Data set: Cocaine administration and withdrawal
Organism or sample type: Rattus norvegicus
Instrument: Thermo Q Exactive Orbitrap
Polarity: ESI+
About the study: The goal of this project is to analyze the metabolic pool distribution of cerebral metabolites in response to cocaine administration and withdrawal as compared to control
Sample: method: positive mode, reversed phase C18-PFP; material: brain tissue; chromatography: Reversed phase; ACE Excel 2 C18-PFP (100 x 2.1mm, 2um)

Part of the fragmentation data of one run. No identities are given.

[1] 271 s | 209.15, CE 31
#m/z  rel. int.
135.12  25
134.11  100
133.27  14

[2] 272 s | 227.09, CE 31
#m/z  rel. int.
210.17  4
209.13  100
208.09  29
195.12  34
194.00  2
193.13  2
191.11  2
190.09  4
183.05  1
181.10  3
180.15  4
179.11  1
175.15  11
174.13  5
167.14  2
166.08  5
165.17  1
164.15  2
163.20  2
162.14  21
161.15  12
135.19  3
134.16  43
133.15  33
120.23  3
119.15  2
117.20  1
100.19  3

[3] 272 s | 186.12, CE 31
#m/z  rel. int.
170.10  8
169.05  73
168.26  50
167.07  100
159.20  4
158.05  11
157.10  14
155.13  6
154.01  10
153.08  13
151.08  11
150.38  4
149.22  15
143.01  9
142.13  6
141.07  12
140.18  12
139.16  23
138.22  5
131.06  3
129.13  3
126.15  11
125.16  5
123.20  19
111.02  9
110.10  72
109.49  6
97.13  3

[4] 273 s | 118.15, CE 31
#m/z  rel. int.
100.09  2
85.08  1
72.10  100

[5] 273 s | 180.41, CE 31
#m/z  rel. int.
163.08  13
162.07  6
160.97  3
152.11  3
149.01  3
139.20  1
138.10  2
135.10  20
134.10  100
133.10  61
132.10  4

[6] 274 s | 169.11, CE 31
#m/z  rel. int.
154.88  2
152.07  3
151.11  100
150.09  81
141.18  23
140.28  3
136.99  47
136.16  3
133.22  2
126.07  1
125.17  3
124.16  2
123.07  13
111.19  1
109.24  3
108.61  1
107.18  4
99.24  1
95.20  1

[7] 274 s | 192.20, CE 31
#m/z  rel. int.
192.21  1
174.10  1
164.12  2
120.15  6
119.05  100
100.15  2

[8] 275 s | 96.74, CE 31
#m/z  rel. int.
97.10  5
79.15  100
69.26  71
68.63  8
67.32  5
56.76  1
55.16  94

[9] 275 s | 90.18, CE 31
#m/z  rel. int.
89.98  2
74.22  2
73.11  6
72.12  100
71.15  2
62.55  2
61.90  46
61.15  4
60.30  2
59.12  3
58.06  7

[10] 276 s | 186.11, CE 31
#m/z  rel. int.
169.96  7
169.03  67
168.09  29
167.05  100
159.06  5
158.17  6
157.08  23
154.96  3
154.04  10
153.08  14
151.03  8
150.16  3
149.11  12
143.11  6
142.07  4
141.12  8
140.25  7
139.22  19
138.16  3
129.12  5
126.09  8
125.13  3
123.17  15
113.19  3
111.11  7
110.19  66
109.50  5
97.06  2

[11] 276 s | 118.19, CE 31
#m/z  rel. int.
101.14  1
100.16  2
85.11  1
72.11  100

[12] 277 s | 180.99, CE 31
#m/z  rel. int.
163.09  13
162.10  5
161.09  2
153.08  2
152.08  2
148.95  46
138.06  1
135.11  22
134.17  100
133.15  65
132.22  4
121.21  1

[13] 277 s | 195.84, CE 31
#m/z  rel. int.
181.58  1
179.13  3
178.08  9
177.14  12
168.17  2
167.10  4
164.00  100
163.20  20
154.10  4
153.14  2
152.28  2
151.08  15
150.31  3
148.91  3
139.09  1
137.18  2
136.29  2
135.09  2
134.15  2
133.16  3
121.04  1
89.19  2

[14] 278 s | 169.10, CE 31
#m/z  rel. int.
154.98  2
152.18  4
151.10  100
150.10  72
141.14  25
140.31  2
136.94  64
127.13  1
126.15  1
125.05  3
124.18  2
123.14  12
111.24  2
109.11  6
107.18  6
99.17  1
95.17  2

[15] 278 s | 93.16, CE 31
#m/z  rel. int.
79.23  11
75.16  100
60.98  37
57.30  13

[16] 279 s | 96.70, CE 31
#m/z  rel. int.
97.10  2
80.98  3
79.09  67
78.01  2
69.99  2
69.15  98
67.14  6
57.04  2
55.13  100

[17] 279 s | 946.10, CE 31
#m/z  rel. int.
934.60  26
929.61  38
928.96  33
928.27  73
927.46  100
926.56  36
916.29  42
909.98  22
902.52  22
900.97  40
872.53  18
849.71  20
846.59  37
844.63  23
833.85  24
832.18  23
831.55  27
817.09  29
815.34  37
804.30  25
795.55  24
770.64  19
670.14  25
524.14  21
518.09  19
483.37  26
445.14  28
343.24  25

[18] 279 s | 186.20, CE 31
#m/z  rel. int.
170.03  10
169.05  100
168.22  48
167.06  82
159.09  7
158.10  7
157.08  16
155.11  6
154.00  13
153.02  18
150.91  15
149.17  13
145.12  2
143.07  8
142.13  4
141.17  7
140.13  11
139.08  17
129.20  3
127.16  3
126.15  13
125.16  6
123.17  27
116.20  3
111.12  8
110.05  72
103.18  2
94.93  2

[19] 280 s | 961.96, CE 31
#m/z  rel. int.
951.17  28
945.46  40
943.08  100
934.98  28
932.46  52
927.22  37
925.49  52
917.51  25
916.51  86
902.76  46
889.38  41
887.62  28
875.22  65
849.47  24
848.19  35
832.98  35
783.35  26
770.50  42
765.32  35
761.63  23
741.52  24
702.47  26
698.56  50
694.57  30
647.23  39
594.23  27
499.48  27
490.46  22

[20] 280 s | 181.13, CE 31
#m/z  rel. int.
164.12  2
163.07  10
162.06  6
161.06  2
153.12  2
152.09  2
149.04  43
145.15  2
138.16  1
137.13  1
136.16  3
135.11  27
134.14  100
133.15  61
132.33  5
123.08  1
121.15  1
111.20  1

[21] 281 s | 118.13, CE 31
#m/z  rel. int.
100.09  2
85.12  1
72.09  100

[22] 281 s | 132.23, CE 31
#m/z  rel. int.
114.08  1
104.03  1
89.07  1
86.14  100

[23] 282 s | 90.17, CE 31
#m/z  rel. int.
75.86  1
73.11  11
72.04  100
62.07  38
61.16  21
58.98  3
58.17  6
57.18  3

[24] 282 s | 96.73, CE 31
#m/z  rel. int.
96.47  3
79.17  91
69.11  100
67.56  7
57.34  2
55.10  54

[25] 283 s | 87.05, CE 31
#m/z  rel. int.
69.17  100
59.21  2
58.58  1
55.20  6

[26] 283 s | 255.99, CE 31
#m/z  rel. int.
239.23  100

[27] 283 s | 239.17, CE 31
#m/z  rel. int.
222.13  3
221.12  18
206.09  2
193.19  2
189.20  1
188.15  6
179.17  3
176.19  14
175.17  94
173.18  1
165.08  1
163.16  1
148.16  11
147.15  100
135.26  2
134.16  3
133.16  22

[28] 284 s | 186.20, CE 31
#m/z  rel. int.
170.07  15
169.11  100
168.20  50
167.07  92
159.15  5
158.15  8
157.07  13
155.05  7
154.10  16
153.06  18
151.23  11
150.57  7
149.09  17
144.00  3
143.13  8
142.06  6
141.02  10
140.15  13
139.10  14
138.08  3
126.17  11
125.10  5
123.13  22
113.13  3
111.12  10
110.05  78
95.06  3
85.05  4

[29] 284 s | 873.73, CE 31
#m/z  rel. int.
872.09  21
858.05  19
856.43  31
855.46  100
850.84  55
845.32  90
844.48  54
843.72  27
843.10  45
840.14  27
838.47  57
804.32  32
790.05  39
775.78  87
770.64  39
766.28  28
759.41  30
755.34  29
726.39  57
725.55  20
724.26  24
623.75  29
598.11  18
555.54  21
543.65  32
529.18  32
507.47  39
490.30  21

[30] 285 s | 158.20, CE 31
#m/z  rel. int.
158.19  3
116.13  6
103.21  5
102.09  100
74.10  1
57.10  3

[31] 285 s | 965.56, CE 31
#m/z  rel. int.
965.52  42
955.52  13
952.30  42
949.23  21
947.98  86
947.31  45
946.19  69
942.08  18
938.26  100
934.62  33
931.97  44
911.04  42
893.56  30
890.66  15
869.96  19
868.25  15
852.59  41
851.91  27
829.00  14
823.70  13
804.33  19
786.87  20
739.64  13
665.32  13
657.32  16
622.18  41
559.99  12
551.39  16

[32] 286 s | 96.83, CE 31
#m/z  rel. int.
97.14  11
81.12  2
79.17  79
69.16  100
67.90  6
67.15  8
55.11  61

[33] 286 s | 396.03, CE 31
#m/z  rel. int.
380.17  5
379.22  16
378.13  28
377.18  16
368.00  5
367.07  8
365.90  4
364.05  7
362.97  9
359.46  5
353.11  9
352.00  12
351.00  6
350.04  10
349.07  12
339.08  5
318.91  8
303.24  4
273.06  5
265.82  7
264.64  42
261.37  6
216.95  5
211.96  5
210.23  6
199.08  9
154.10  10
153.07  100

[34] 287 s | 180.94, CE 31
#m/z  rel. int.
164.06  1
163.09  9
162.05  5
161.13  2
153.16  2
152.09  3
149.06  15
148.09  1
135.20  22
134.13  100
133.15  66
132.11  2
121.11  1

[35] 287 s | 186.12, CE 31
#m/z  rel. int.
169.99  8
169.02  61
168.22  45
167.07  100
159.17  5
158.16  10
157.14  17
155.05  5
154.04  15
153.10  16
151.20  7
150.29  3
149.12  15
144.17  2
143.04  8
142.02  3
141.13  5
140.13  12
139.09  15
138.39  4
129.01  3
126.07  10
125.19  6
123.17  18
111.11  10
110.05  65
95.15  4
83.24  2

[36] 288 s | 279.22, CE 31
#m/z  rel. int.
279.13  8
219.07  3
205.04  1
202.07  11
201.03  100

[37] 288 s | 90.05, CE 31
#m/z  rel. int.
73.26  5
72.17  100
62.02  46
61.06  17
59.05  2
58.16  3
57.16  9

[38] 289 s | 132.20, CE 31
#m/z  rel. int.
114.02  2
113.09  1
104.13  2
89.07  2
88.07  1
86.10  100

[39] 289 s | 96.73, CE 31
#m/z  rel. int.
79.14  98
69.11  100
67.13  10
55.12  76

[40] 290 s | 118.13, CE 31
#m/z  rel. int.
101.15  1
100.09  2
85.06  1
72.09  100

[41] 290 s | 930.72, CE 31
#m/z  rel. int.
920.89  34
919.95  20
917.86  49
915.00  37
914.04  37
913.24  94
912.33  21
911.46  43
910.40  57
901.63  29
899.40  25
898.43  19
897.39  100
894.13  24
887.77  28
886.34  32
880.63  16
875.10  40
874.38  26
865.26  19
845.05  16
830.06  16
817.12  25
805.09  19
669.39  18
594.13  15
543.51  20
282.04  15

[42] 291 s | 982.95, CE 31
#m/z  rel. int.
972.54  49
965.59  40
964.75  75
963.72  36
956.61  32
953.86  55
939.88  69
938.00  97
935.84  18
935.16  75
929.94  42
895.57  18
888.65  83
868.72  25
853.59  23
836.52  52
817.51  27
804.10  51
799.63  22
788.00  60
780.71  28
756.42  28
755.12  76
751.55  100
745.83  62
743.96  35
729.12  27
443.76  21

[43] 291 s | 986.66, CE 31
#m/z  rel. int.
978.76  10
975.12  47
967.97  67
962.62  14
960.88  36
958.76  16
957.86  9
953.46  15
952.74  100
943.15  13
938.69  15
937.89  9
923.69  15
921.63  15
917.98  18
908.43  12
901.98  14
881.14  9
878.78  11
853.15  18
850.14  10
836.46  13
782.24  9
773.31  11
716.33  9
677.76  13
532.47  17
520.53  9

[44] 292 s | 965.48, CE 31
#m/z  rel. int.
954.02  13
950.11  35
948.55  21
947.70  26
946.61  84
940.55  47
939.10  43
936.40  100
930.18  47
922.72  33
921.93  12
916.50  37
905.60  16
899.30  17
894.60  11
893.68  43
890.71  16
886.91  18
883.73  32
855.16  38
842.55  15
827.16  27
817.60  15
773.46  11
743.35  15
723.07  11
717.28  20
686.57  11

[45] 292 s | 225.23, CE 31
#m/z  rel. int.
207.11  3
197.07  3
181.04  1
165.16  1
161.18  1
143.11  8
133.16  3
101.23  3
100.11  100
83.15  3

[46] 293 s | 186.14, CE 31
#m/z  rel. int.
170.05  8
169.03  41
168.25  38
167.05  100
158.14  6
157.17  12
156.44  5
155.09  5
154.01  11
152.98  20
151.20  5
150.51  5
149.09  22
143.05  8
140.18  13
139.14  19
126.12  11
125.14  5
123.06  13
113.12  5
111.18  7
110.09  66
109.09  6
99.20  6
97.14  4
85.08  33
71.09  52
57.15  40

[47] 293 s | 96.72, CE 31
#m/z  rel. int.
79.20  100
69.16  86
68.29  5
67.12  3
55.14  54

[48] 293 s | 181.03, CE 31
#m/z  rel. int.
164.08  1
163.08  8
162.09  5
161.08  3
153.18  1
152.12  2
149.03  17
135.12  22
134.15  100
133.16  62
132.09  4
121.19  1

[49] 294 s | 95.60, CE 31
#m/z  rel. int.
95.21  49
81.20  9
79.15  13
67.23  100
63.21  25

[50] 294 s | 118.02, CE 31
#m/z  rel. int.
101.10  1
100.15  2
85.16  2
72.08  100

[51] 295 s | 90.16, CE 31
#m/z  rel. int.
73.22  8
72.13  100
71.06  1
61.92  51
60.76  4
58.13  4
57.16  1
